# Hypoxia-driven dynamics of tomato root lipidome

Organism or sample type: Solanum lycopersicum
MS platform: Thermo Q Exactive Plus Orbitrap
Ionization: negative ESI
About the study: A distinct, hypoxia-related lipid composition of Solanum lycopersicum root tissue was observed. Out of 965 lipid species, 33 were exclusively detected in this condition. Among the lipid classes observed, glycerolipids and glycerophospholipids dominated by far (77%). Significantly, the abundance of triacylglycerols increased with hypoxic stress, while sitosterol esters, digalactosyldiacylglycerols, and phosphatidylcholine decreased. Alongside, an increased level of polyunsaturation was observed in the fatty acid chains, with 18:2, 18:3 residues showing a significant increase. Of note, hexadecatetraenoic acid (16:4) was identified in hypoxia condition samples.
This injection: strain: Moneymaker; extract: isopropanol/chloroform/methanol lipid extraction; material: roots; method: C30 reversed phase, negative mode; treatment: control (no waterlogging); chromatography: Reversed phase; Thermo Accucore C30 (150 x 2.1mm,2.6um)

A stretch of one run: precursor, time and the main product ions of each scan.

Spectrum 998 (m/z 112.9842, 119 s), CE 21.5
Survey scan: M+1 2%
68.994/999  70.296/20  112.984/98

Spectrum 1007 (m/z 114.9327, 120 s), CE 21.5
54.899/20  61.053/21  68.994/137  69.096/254  69.100/222  88.111/21  89.942/19  97.930/69  99.924/670  114.933/999

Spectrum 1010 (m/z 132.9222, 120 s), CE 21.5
100.932/59  115.919/999  116.919/50  132.922/210

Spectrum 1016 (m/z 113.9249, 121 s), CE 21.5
68.994/359  69.998/271  97.930/100  113.925/999

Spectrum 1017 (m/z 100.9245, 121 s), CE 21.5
70.036/7  100.924/999

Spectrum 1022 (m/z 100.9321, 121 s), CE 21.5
69.943/85  91.011/7  97.949/7  100.932/999

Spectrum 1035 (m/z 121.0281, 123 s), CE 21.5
55.408/30  56.843/30  63.871/45  71.120/116  71.124/93  121.028/999

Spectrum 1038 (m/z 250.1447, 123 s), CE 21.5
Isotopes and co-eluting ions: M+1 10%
57.670/17  70.745/106  75.619/16  78.638/19  81.798/21  99.401/19  103.918/27  133.568/15  146.658/17  195.773/20  199.403/23  250.145/999

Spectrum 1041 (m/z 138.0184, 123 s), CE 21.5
51.971/75  52.079/77  54.083/69  77.888/92  108.021/98  138.018/999

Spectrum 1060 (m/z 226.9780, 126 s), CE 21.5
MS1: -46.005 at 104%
68.994/77  112.984/999  154.179/69

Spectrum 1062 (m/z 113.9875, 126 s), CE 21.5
68.994/999  69.998/842  97.930/311  113.988/158

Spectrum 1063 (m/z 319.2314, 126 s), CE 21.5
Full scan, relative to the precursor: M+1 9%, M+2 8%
51.897/27  137.105/28  273.206/25  304.316/32  319.231/999

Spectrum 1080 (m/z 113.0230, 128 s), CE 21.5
68.994/999

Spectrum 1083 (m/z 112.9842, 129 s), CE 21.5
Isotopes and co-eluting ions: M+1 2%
68.994/999  112.984/98

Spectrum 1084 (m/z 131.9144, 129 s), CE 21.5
99.924/360  100.925/25  100.932/51  115.919/999

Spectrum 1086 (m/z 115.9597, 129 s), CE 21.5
99.924/999

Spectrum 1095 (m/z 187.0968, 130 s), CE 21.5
97.930/206  98.030/82  98.938/294  99.925/337  113.925/954  115.920/101  125.096/438  142.897/87  142.928/189  158.892/104  159.893/172  168.853/86  187.097/999

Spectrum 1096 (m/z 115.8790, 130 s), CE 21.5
99.924/999

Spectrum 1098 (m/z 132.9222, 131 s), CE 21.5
100.932/54  115.919/999  116.919/61  132.922/205

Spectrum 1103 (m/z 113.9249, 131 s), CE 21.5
68.994/263  69.998/239  89.896/20  97.930/119  113.925/999

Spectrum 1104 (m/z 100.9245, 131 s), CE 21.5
66.911/7  71.010/32  76.103/9  78.947/8  100.924/999

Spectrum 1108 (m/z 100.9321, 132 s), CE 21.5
50.006/7  69.941/33  69.945/50  100.932/999

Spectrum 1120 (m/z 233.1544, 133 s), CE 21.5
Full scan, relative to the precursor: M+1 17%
50.871/17  64.410/22  68.235/19  71.119/17  71.124/82  71.127/33  128.527/22  233.154/999

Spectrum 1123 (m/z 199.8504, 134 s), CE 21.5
69.994/107  69.998/35  72.042/13  148.106/13  184.024/14  199.850/999

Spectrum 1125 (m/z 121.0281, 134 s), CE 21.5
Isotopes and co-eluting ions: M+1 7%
63.039/36  113.155/40  121.028/999

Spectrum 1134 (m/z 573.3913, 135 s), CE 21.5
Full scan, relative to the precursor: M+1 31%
57.042/68  288.293/786  513.369/999

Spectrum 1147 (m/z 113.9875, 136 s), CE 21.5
68.994/999  69.998/818  97.930/475  113.988/147

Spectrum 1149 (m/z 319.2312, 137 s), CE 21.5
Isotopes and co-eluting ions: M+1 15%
63.469/23  65.272/25  71.121/25  71.124/101  71.128/30  71.892/24  83.506/29  104.473/20  137.986/25  319.231/999

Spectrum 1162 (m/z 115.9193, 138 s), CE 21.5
99.924/109  115.919/999

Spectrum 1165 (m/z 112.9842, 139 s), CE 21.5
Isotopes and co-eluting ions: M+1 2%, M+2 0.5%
68.994/999  112.984/97

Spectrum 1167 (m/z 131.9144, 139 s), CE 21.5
99.924/298  100.932/53  115.919/999

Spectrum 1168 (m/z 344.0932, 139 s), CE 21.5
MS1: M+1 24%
70.880/90  72.999/81  99.924/723  100.932/148  115.919/347  144.922/390  148.918/153  149.936/311  152.880/87  185.869/102  193.926/297  209.867/136  279.913/92  299.095/999  317.347/105

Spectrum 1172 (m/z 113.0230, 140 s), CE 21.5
68.994/999

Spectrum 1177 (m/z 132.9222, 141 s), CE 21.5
100.932/59  115.919/999  116.920/38  132.922/193

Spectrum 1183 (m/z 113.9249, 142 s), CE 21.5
68.994/212  69.998/280  77.948/15  81.066/14  97.930/91  113.925/999

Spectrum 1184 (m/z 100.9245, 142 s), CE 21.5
76.885/8  100.924/999

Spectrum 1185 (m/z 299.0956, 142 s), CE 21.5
99.924/27  116.927/111  141.170/22  208.870/28  255.106/41  299.096/999

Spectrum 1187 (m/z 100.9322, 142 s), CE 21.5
99.924/549  100.892/8  100.924/999  100.932/923

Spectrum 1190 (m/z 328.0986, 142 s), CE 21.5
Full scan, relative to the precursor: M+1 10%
53.007/85  58.085/82  99.924/139  115.919/381  116.927/202  284.107/98  302.120/999  328.099/169

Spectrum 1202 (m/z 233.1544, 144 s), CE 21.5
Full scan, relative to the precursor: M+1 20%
69.673/84  69.677/189  89.469/19  97.268/27  157.610/21  159.397/21  167.481/21  170.218/29  217.560/24  233.154/999

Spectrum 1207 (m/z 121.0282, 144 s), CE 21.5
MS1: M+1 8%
70.313/323  97.679/44  121.028/999

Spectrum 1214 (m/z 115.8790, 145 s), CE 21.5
99.924/999  115.879/80

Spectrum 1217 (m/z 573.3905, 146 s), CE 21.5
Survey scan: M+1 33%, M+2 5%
57.042/44  288.292/462  513.369/999

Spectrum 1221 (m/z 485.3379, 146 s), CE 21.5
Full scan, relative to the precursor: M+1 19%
117.127/38  141.168/33  166.126/46  212.905/42  288.292/999  324.652/42  478.667/48  485.339/375

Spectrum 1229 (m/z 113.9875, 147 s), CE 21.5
68.994/999  69.998/765  91.029/48  97.930/336  101.971/54  113.988/153

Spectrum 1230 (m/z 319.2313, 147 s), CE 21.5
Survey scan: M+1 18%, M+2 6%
52.940/14  82.013/15  238.081/14  319.231/999

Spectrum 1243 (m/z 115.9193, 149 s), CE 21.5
99.924/108  115.919/999

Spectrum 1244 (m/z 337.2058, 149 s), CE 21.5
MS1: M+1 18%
96.039/29  110.904/29  322.279/41  337.206/999

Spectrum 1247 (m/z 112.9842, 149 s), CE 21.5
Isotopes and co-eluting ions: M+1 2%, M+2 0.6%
68.994/999  112.984/104

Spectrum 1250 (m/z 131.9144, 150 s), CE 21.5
99.924/268  100.932/49  115.919/999

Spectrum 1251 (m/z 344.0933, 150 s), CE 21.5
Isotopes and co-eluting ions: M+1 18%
60.001/58  99.924/571  100.932/86  108.011/57  115.919/455  144.922/390  144.969/67  148.916/77  149.936/213  162.031/56  193.926/176  209.866/83  299.096/999

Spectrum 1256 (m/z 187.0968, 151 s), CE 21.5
97.930/166  98.938/311  99.924/352  100.932/63  113.925/672  115.920/159  116.154/72  116.928/129  125.096/329  142.928/193  143.898/83  158.892/137  159.892/157  187.097/999

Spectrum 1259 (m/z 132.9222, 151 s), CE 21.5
100.932/57  115.919/999  116.919/40  132.922/201

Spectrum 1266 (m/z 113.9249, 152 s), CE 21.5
68.994/318  69.998/274  97.930/69  113.925/999

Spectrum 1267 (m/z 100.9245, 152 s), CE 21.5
99.924/518  100.892/8  100.902/7  100.924/994  100.932/999

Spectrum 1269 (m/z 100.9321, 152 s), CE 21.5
99.924/504  100.897/9  100.924/999  100.932/972  101.023/9

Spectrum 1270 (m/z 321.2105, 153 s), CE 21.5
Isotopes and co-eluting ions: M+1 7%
131.043/18  174.862/15  178.081/20  253.076/17  321.210/999

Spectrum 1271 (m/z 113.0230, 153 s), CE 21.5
68.994/999

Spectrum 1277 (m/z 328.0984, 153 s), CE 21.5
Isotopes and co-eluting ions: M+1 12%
105.881/80  115.919/339  116.927/226  284.108/220  302.119/999  328.098/293

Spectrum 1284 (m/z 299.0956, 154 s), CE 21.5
52.928/21  116.927/137  180.974/20  255.104/43  299.096/999

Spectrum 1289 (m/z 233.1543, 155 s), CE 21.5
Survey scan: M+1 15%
71.123/74  71.127/49  122.927/22  166.748/23  188.942/33  233.154/999

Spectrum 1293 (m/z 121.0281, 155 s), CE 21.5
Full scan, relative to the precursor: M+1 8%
54.340/37  71.115/34  71.122/150  71.126/82  73.328/39  75.019/38  85.365/40  121.028/999

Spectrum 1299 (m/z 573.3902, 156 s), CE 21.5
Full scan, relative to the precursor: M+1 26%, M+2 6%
57.042/59  288.293/351  513.369/999
